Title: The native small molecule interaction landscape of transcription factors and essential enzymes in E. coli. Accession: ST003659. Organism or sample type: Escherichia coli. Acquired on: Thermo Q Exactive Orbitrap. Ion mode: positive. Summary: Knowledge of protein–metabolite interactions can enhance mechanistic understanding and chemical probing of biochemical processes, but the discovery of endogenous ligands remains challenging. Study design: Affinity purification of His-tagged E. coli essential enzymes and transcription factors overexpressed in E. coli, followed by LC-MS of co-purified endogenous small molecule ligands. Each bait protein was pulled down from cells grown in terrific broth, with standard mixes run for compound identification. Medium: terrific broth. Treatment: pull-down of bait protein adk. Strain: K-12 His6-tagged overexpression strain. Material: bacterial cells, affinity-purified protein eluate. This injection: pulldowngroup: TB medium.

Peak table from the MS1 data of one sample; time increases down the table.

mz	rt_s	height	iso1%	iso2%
402.881	5	3.0e4	-	-
288.860	8	2.7e4	-	-
118.157	9	8.7e4	-	-
165.131	15	3.3e4	-	-
187.001	15	2.4e4	-	-
245.092	16	4.1e4	-	-
349.229	18	3.3e4	-	-
155.956	18	2.4e4	-	-
167.992	18	2.3e4	-	-
201.232	21	3.2e4	-	-
152.070	21	2.9e4	-	-
339.007	22	4.8e4	-	-
246.863	24	4.2e4	-	-
235.145	24	2.8e4	-	-
242.045	25	4.3e4	-	-
306.170	26	3.7e4	-	-
265.128	27	8.6e4	-	-
262.882	27	3.9e4	-	-
248.128	27	3.7e4	-	-
120.123	27	3.2e4	-	-
378.100	31	3.3e4	-	-
188.018	34	2.0e4	-	-
262.076	36	3.0e4	-	-
403.980	38	3.2e4	-	-
502.085	38	3.1e4	-	-
105.131	38	2.6e4	-	-
120.138	39	7.7e4	-	-
284.017	39	4.1e4	-	-
245.092	39	3.6e4	-	-
229.121	39	3.2e4	-	-
339.007	40	4.8e4	-	-
144.138	40	3.6e4	-	-
258.023	40	3.2e4	-	-
204.246	40	3.1e4	-	-
159.149	41	4.4e4	-	-
302.218	43	3.0e4	-	-
300.012	44	5.0e4	-	-
208.938	44	4.4e4	-	-
238.244	44	3.7e4	-	-
338.009	47	5.4e4	-	-
323.180	47	4.3e4	-	-
142.016	47	2.9e4	-	-
234.041	47	2.6e4	-	-
273.035	48	6.6e4	-	-
364.148	48	3.0e4	-	-
116.962	50	9.0e4	-	-
193.050	50	3.3e4	-	-
398.037	74	8.8e4	-	-
774.786	75	6.3e4	-	-
146.153	75	6.0e4	-	-
688.964	77	7.0e4	-	-
1406.947	77	6.9e4	-	-
415.035	81	6.7e4	-	-
164.920	81	5.5e4	-	-
282.044	85	8.0e4	-	-
322.037	85	7.1e4	-	-
327.056	85	5.1e4	-	-
224.086	86	6.3e4	-	-
528.886	86	3.6e4	-	-
288.065	87	6.4e4	-	-
384.011	87	5.6e4	-	-
185.889	87	5.0e4	-	-
112.073	89	6.1e4	-	-
877.817	89	5.3e4	-	-
118.020	89	3.9e4	-	-
120.123	91	8.0e4	-	-
575.111	91	6.7e4	-	-
118.152	91	5.3e4	-	-
117.986	91	4.6e4	-	-
184.188	92	6.5e4	-	-
1391.373	93	7.1e4	-	-
407.967	93	6.1e4	-	-
258.216	93	5.9e4	-	-
302.003	95	6.8e4	-	-
319.189	96	7.4e4	-	-
111.065	97	6.5e4	-	-
165.136	100	4.3e4	-	-
826.736	101	5.6e4	-	-
159.149	101	4.6e4	-	-
396.847	101	4.3e4	-	-
877.816	102	4.6e4	-	-
353.207	103	6.9e4	-	-
319.903	103	5.6e4	-	-
884.792	106	6.7e4	-	-
261.883	109	5.1e4	-	-
162.148	111	2.9e4	-	-
160.133	112	8.9e4	-	-
181.131	112	3.1e4	-	-
235.143	114	8.9e4	-	-
298.016	114	3.7e4	-	-
117.986	114	2.5e4	-	-
156.918	115	3.2e4	-	-
204.251	116	4.7e4	-	-
1391.371	116	4.2e4	-	-
327.855	116	4.1e4	-	-
698.764	116	3.6e4	-	-
222.962	117	4.7e4	-	-
116.107	117	3.6e4	-	-
674.746	117	2.7e4	-	-
493.406	120	8.6e4	-	-
877.817	120	3.5e4	-	-
312.891	121	4.4e4	-	-
326.858	123	7.1e4	-	-
334.873	123	6.7e4	-	-
568.782	123	6.0e4	-	-
180.901	123	5.2e4	-	-
367.148	123	4.1e4	-	-
222.889	123	4.0e4	-	-
220.894	124	7.0e4	-	-
160.901	124	6.4e4	-	-
502.811	124	4.1e4	-	-
625.960	124	3.8e4	-	-
146.925	125	7.9e4	-	-
451.988	125	4.1e4	-	-
154.922	126	6.8e4	-	-
260.885	126	5.3e4	-	-
117.986	126	3.2e4	-	-
155.920	128	8.8e4	-	-
126.127	128	8.7e4	-	-
302.034	128	8.1e4	-	-
396.847	129	9.1e4	-	-
255.219	129	5.6e4	-	-
303.103	129	5.5e4	-	-
498.793	129	3.9e4	-	-
201.068	129	2.8e4	-	-
196.070	130	6.6e4	-	-
262.042	130	3.0e4	-	-
462.818	132	6.9e4	-	-
513.963	132	3.7e4	-	-
368.006	134	4.5e4	-	-
233.043	134	3.8e4	-	-
242.028	137	8.0e4	-	-
146.153	137	4.0e4	-	-
265.359	138	8.5e4	-	-
202.083	138	5.6e4	-	-
162.906	138	4.7e4	-	-
139.987	138	4.6e4	-	-
579.934	138	3.8e4	-	-
221.891	141	7.6e4	-	-
198.039	141	3.4e4	-	-
709.185	142	6.5e4	-	-
217.047	143	9.0e4	-	-
364.188	144	6.8e4	-	-
117.959	144	4.1e4	-	-
279.084	146	6.9e4	-	-
200.980	147	6.9e4	-	-
204.251	147	6.0e4	-	-
216.050	148	7.9e4	-	-
877.816	148	4.0e4	-	-
217.084	148	3.6e4	-	-
519.996	148	2.8e4	-	-
233.043	149	3.8e4	-	-
111.092	149	3.2e4	-	-
322.171	151	5.4e4	-	-
201.069	151	4.7e4	-	-
326.858	152	5.0e4	-	-
665.978	152	2.3e4	-	-
232.044	153	2.4e4	-	-
202.216	155	5.9e4	-	-
218.045	155	4.9e4	-	-
266.366	156	3.1e4	-	-
117.986	156	3.1e4	-	-
219.085	158	3.9e4	-	-
273.035	158	2.7e4	-	-
457.996	161	3.7e4	-	-
137.115	162	4.2e4	-	-
235.144	164	4.6e4	-	-
575.111	164	4.0e4	-	-
159.149	164	3.9e4	-	-
403.980	164	3.5e4	-	-
261.073	167	7.0e4	-	-
158.985	167	5.7e4	-	-
118.095	167	3.5e4	-	-
129.957	169	4.0e4	-	-
233.043	170	4.0e4	-	-
498.014	170	3.9e4	-	-
282.044	170	3.7e4	-	-
443.973	171	4.8e4	-	-
260.063	171	4.5e4	-	-
176.057	171	4.0e4	-	-
146.153	171	3.8e4	-	-
300.012	171	2.8e4	-	-
134.117	173	3.2e4	-	-
396.847	174	4.2e4	-	-
298.017	178	7.0e4	-	-
200.980	178	5.6e4	-	-
338.009	178	4.5e4	-	-
217.084	178	4.3e4	-	-
146.925	178	4.2e4	-	-
263.069	178	4.2e4	-	-
132.138	179	6.1e4	-	-
531.147	179	4.7e4	-	-
293.243	180	6.6e4	-	-
192.052	180	6.0e4	-	-
541.978	185	2.9e4	-	-
118.259	187	3.2e4	-	-
187.113	188	4.3e4	-	-
279.263	188	4.1e4	-	-
129.957	188	3.9e4	-	-
329.246	189	5.4e4	-	-
